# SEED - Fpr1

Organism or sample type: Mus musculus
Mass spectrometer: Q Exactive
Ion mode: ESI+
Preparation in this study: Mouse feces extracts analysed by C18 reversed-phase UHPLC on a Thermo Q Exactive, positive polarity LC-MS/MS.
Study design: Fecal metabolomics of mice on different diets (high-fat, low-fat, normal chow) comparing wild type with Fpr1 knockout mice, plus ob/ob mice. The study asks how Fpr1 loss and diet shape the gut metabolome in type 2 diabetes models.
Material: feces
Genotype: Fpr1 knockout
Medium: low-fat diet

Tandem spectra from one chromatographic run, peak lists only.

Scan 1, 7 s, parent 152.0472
# m/e	Relative intensity
152.047	999
146.030	15
130.017	17
129.979	84
129.020	20
128.019	173
118.035	36
111.968	192
105.003	22
102.948	15
101.025	12
100.024	65
92.950	13
88.952	14
84.960	45
70.942	86
59.073	254
58.066	195

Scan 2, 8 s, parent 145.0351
# m/e	Relative intensity
122.019	580
121.966	127
120.981	68
102.970	211
84.960	999

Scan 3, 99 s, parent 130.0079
# m/e	Relative intensity
125.961	60
120.024	73
113.964	311
107.950	44
97.008	300
96.009	110
88.953	107
87.004	999
78.997	40
77.999	87
71.930	42

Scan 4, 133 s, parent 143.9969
# m/e	Relative intensity
122.019	253
121.966	71
120.981	78
120.024	87
102.970	217
97.008	44
88.023	184
84.960	999
79.018	365
70.013	67
56.965	53

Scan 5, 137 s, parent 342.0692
# m/e	Relative intensity
342.070	45
324.058	81
306.047	999
295.050	41
294.046	608
291.025	200
279.024	120
276.054	125
264.055	186
263.044	76
258.044	235
248.060	44
247.052	88
246.044	270
243.076	91

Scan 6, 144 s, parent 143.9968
# m/e	Relative intensity
122.019	291
121.966	96
120.981	83
120.024	88
102.970	205
97.008	40
88.023	352
84.960	999
79.018	692
70.013	112
56.965	88

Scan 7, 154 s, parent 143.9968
# m/e	Relative intensity
122.019	345
121.966	108
120.981	86
120.024	106
102.970	208
97.008	46
88.023	463
84.960	987
79.018	999
70.013	172
56.965	106

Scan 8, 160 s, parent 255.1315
# m/e	Relative intensity
250.939	235
232.928	556
222.945	60
213.923	56
204.934	250
195.099	999
186.923	90
176.938	234
172.097	119
158.928	127
87.044	49
84.960	209

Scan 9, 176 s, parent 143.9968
# m/e	Relative intensity
122.019	213
121.966	89
120.981	51
120.024	60
102.970	132
88.023	491
84.960	635
79.018	999
70.013	181
56.965	104

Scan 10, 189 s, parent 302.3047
# m/e	Relative intensity
302.305	718
257.189	62
256.095	99
243.150	356
180.102	999
124.076	244

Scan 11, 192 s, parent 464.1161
# m/e	Relative intensity
441.100	57
377.138	255
360.130	99
359.128	999
341.117	150
254.070	160
236.060	77

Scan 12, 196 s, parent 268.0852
# m/e	Relative intensity
263.080	378
245.070	999
227.059	432

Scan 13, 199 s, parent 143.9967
# m/e	Relative intensity
122.019	165
121.966	84
120.024	41
102.970	72
88.023	462
84.960	376
79.018	999
70.013	160
56.965	95

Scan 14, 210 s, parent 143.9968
# m/e	Relative intensity
122.019	147
121.966	83
102.970	57
88.023	458
84.960	290
79.018	999
70.013	177
56.965	96

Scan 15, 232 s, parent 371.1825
# m/e	Relative intensity
371.186	999
335.234	85
321.875	65
159.117	79
145.102	86
131.087	74
107.086	75
81.070	64

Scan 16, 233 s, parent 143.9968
# m/e	Relative intensity
122.019	105
121.966	81
102.970	41
88.023	446
84.960	189
79.018	999
70.013	179
56.965	87

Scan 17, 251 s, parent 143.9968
# m/e	Relative intensity
122.019	85
121.966	84
88.023	454
84.960	157
79.018	999
70.013	195
56.965	86

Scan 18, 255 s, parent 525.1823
# m/e	Relative intensity
525.183	332
446.229	83
445.227	999
427.215	790
409.204	99
129.030	60
107.086	53
89.060	46
70.934	46
61.043	54

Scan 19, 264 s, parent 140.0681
# m/e	Relative intensity
140.068	999
116.965	37
114.089	63
97.991	45
74.097	644
56.965	712

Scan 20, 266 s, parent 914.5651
# m/e	Relative intensity
408.312	47
374.277	101
373.274	999
356.267	43
355.263	462
337.254	47
247.169	45

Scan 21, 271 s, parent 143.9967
# m/e	Relative intensity
122.019	73
121.966	98
88.023	427
84.960	118
79.018	999
70.013	190
56.965	90

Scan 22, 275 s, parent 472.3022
# m/e	Relative intensity
432.280	118
431.277	999
140.068	126

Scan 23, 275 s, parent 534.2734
# m/e	Relative intensity
512.260	90
511.257	638
493.246	195
483.263	114
466.255	145
465.252	938
448.244	145
447.241	999
429.231	417
411.221	202
393.214	57
140.068	134

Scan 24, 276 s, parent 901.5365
# m/e	Relative intensity
466.259	98
465.252	999
465.187	42
448.246	51
447.242	466
429.231	109

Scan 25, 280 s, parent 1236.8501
# m/e	Relative intensity
424.305	252
408.282	92
407.279	999
390.271	87
389.268	752
372.262	50
371.258	611
354.251	102
353.248	944
335.236	346
325.252	40
307.241	98
271.169	48
245.154	57
243.138	92

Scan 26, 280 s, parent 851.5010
# m/e	Relative intensity
806.356	48
686.436	43
481.248	470
480.906	48
464.247	58
463.234	576
447.273	405
446.241	53
445.238	999
429.261	270
427.245	53
424.952	41
382.235	44
168.174	47
144.881	49
77.917	41

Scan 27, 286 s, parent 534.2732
# m/e	Relative intensity
493.249	61
483.264	90
466.256	114
465.252	999
447.242	260
429.229	67

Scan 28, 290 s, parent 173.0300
# m/e	Relative intensity
150.014	999
149.941	47
148.977	63
132.004	217
130.039	82
122.019	644
99.003	103
87.044	270
72.081	43

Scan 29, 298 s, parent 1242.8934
# m/e	Relative intensity
426.321	289
391.284	41
374.277	52
373.274	681
356.267	84
355.263	999
337.252	57

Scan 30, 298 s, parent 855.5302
# m/e	Relative intensity
466.256	50
465.252	408
448.253	113
447.248	999
429.231	49
411.221	41

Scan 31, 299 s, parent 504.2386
# m/e	Relative intensity
481.226	126
464.212	40
463.214	789
446.207	48
445.205	367
440.314	117
428.196	115
427.193	698
410.185	143
409.182	999
407.168	216

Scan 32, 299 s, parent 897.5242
# m/e	Relative intensity
490.233	40
489.235	789
453.259	208
373.273	145
355.262	391
80.948	999

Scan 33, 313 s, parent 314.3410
# m/e	Relative intensity
314.341	999
232.929	20
202.893	20
186.221	41
182.989	21
149.060	433
125.122	20
105.033	68
84.960	23

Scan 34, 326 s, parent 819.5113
# m/e	Relative intensity
465.250	60
447.242	135
430.243	106
429.240	999

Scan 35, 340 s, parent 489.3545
# m/e	Relative intensity
489.355	999
471.345	9
471.270	9
448.221	57
447.218	79
430.213	46
429.208	52
412.200	74
411.199	87
409.182	29
407.175	9
315.197	17
269.188	15
227.143	9
211.981	8
203.107	48
187.112	179

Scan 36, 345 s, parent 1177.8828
# m/e	Relative intensity
375.289	61
358.282	102
357.279	999
339.268	123
215.179	52
195.138	41

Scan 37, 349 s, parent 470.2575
# m/e	Relative intensity
447.241	999
429.232	428
417.329	70
398.312	93
349.732	69
345.279	59
345.242	559
208.027	114
190.018	84
145.103	61
126.022	74
81.070	76
80.948	145
57.910	65
50.961	57

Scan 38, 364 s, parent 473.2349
# m/e	Relative intensity
427.206	47
409.193	932
405.162	69
392.186	139
391.183	999
373.170	80
331.214	52
313.204	284
309.208	162
295.195	70
188.973	43
126.012	44

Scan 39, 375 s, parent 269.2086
# m/e	Relative intensity
269.208	999
264.748	28
140.068	115
109.101	43
80.948	183
54.997	24

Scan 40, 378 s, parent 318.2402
# m/e	Relative intensity
318.240	999
275.883	56
232.283	63
169.858	53
113.060	443

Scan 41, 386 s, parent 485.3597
# m/e	Relative intensity
485.361	999
366.305	43
313.272	137
80.948	46

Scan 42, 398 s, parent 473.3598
# m/e	Relative intensity
473.361	999
385.092	21
201.007	81
200.952	19
184.005	23
153.914	16
152.032	201
145.979	16
140.068	28
139.024	66
80.948	20
64.978	16
53.063	14

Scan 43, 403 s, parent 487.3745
# m/e	Relative intensity
487.377	999
435.024	8

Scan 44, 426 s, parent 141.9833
# m/e	Relative intensity
88.023	488
79.018	999
70.013	155
56.965	86

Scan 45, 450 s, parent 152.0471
# m/e	Relative intensity
152.047	276
138.980	103
133.975	116
128.019	54
115.964	210
113.964	79
112.018	73
111.020	213
100.014	175
99.013	43
98.007	116
97.009	534
89.002	215
88.004	999
87.004	296
78.999	60
59.073	76
58.066	42

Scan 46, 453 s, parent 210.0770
# m/e	Relative intensity
210.078	999
183.067	71
169.049	78
168.077	108
150.066	85
146.029	106
145.910	64
143.997	121
117.960	142
102.970	79
86.964	93
86.956	248
85.963	73
84.960	767
82.945	75
80.948	588
64.016	77

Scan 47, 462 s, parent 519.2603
# m/e	Relative intensity
519.261	999
484.269	36
363.172	160
307.110	137
251.047	67
216.247	33
109.917	33
90.977	26

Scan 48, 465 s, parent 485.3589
# m/e	Relative intensity
485.359	999
322.279	23
321.275	135
182.223	16
137.001	19
80.948	32
64.977	20
63.907	19

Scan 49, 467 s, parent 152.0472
# m/e	Relative intensity
152.047	242
138.980	91
133.975	125
115.964	187
113.963	48
111.020	251
100.014	187
98.007	124
97.010	522
89.002	224
88.004	999
87.004	152
78.999	67
59.073	94
58.066	43

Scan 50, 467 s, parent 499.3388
# m/e	Relative intensity
499.339	999
226.951	105
158.964	102
90.977	198
89.059	12
80.948	12
59.050	10

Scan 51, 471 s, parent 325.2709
# m/e	Relative intensity
325.272	999
289.086	44
112.068	55
107.967	67
90.977	69
80.948	285
73.885	42

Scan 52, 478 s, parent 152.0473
# m/e	Relative intensity
152.047	131
138.980	106
133.975	117
115.964	198
112.018	47
111.020	235
100.014	156
98.007	133
97.010	499
89.002	214
88.004	999
87.004	101
78.999	66

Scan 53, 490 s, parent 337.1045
# m/e	Relative intensity
337.104	481
292.681	56
252.876	47
184.889	999
107.967	59
90.977	274
82.945	65
80.948	328
74.881	43

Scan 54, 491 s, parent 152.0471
# m/e	Relative intensity
152.047	100
138.980	100
133.975	117
115.964	195
112.018	45
111.020	260
100.014	181
98.007	115
97.010	521
89.002	265
88.004	999
87.004	105
78.999	47

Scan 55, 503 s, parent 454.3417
# m/e	Relative intensity
454.342	999
305.281	50
257.149	26
184.889	47
182.895	44
172.049	149
158.965	22
122.896	22
107.967	41
101.989	22
90.976	52
82.945	31
80.948	52
73.103	23

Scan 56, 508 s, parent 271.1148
# m/e	Relative intensity
271.115	999
250.994	57
230.140	71
216.136	48
185.889	86
184.889	607
148.088	79
135.003	102
124.087	66
80.978	42
52.010	40

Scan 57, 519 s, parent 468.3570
# m/e	Relative intensity
468.357	999
305.281	81
186.065	111
184.889	49
162.996	10
153.974	12
90.976	18
89.060	22
80.948	45

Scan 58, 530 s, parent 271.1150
# m/e	Relative intensity
271.115	999
255.227	37
185.889	81
184.889	789
135.003	165
124.086	47
92.866	41
90.976	39
71.086	36
51.982	35

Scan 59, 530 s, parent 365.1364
# m/e	Relative intensity
365.135	342
305.369	58
302.328	48
184.889	999
120.160	42
107.966	44
90.976	205
89.060	65
80.948	47
57.070	74

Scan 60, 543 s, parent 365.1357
# m/e	Relative intensity
365.136	283
357.139	61
184.889	999
173.865	69
158.965	90
138.875	60
132.025	53
129.988	77
90.977	102
89.060	80
57.916	55
50.993	46

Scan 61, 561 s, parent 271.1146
# m/e	Relative intensity
271.115	999
230.139	45
202.033	42
185.888	48
184.889	300
162.998	51
135.003	281
124.086	56
87.918	36
69.920	34
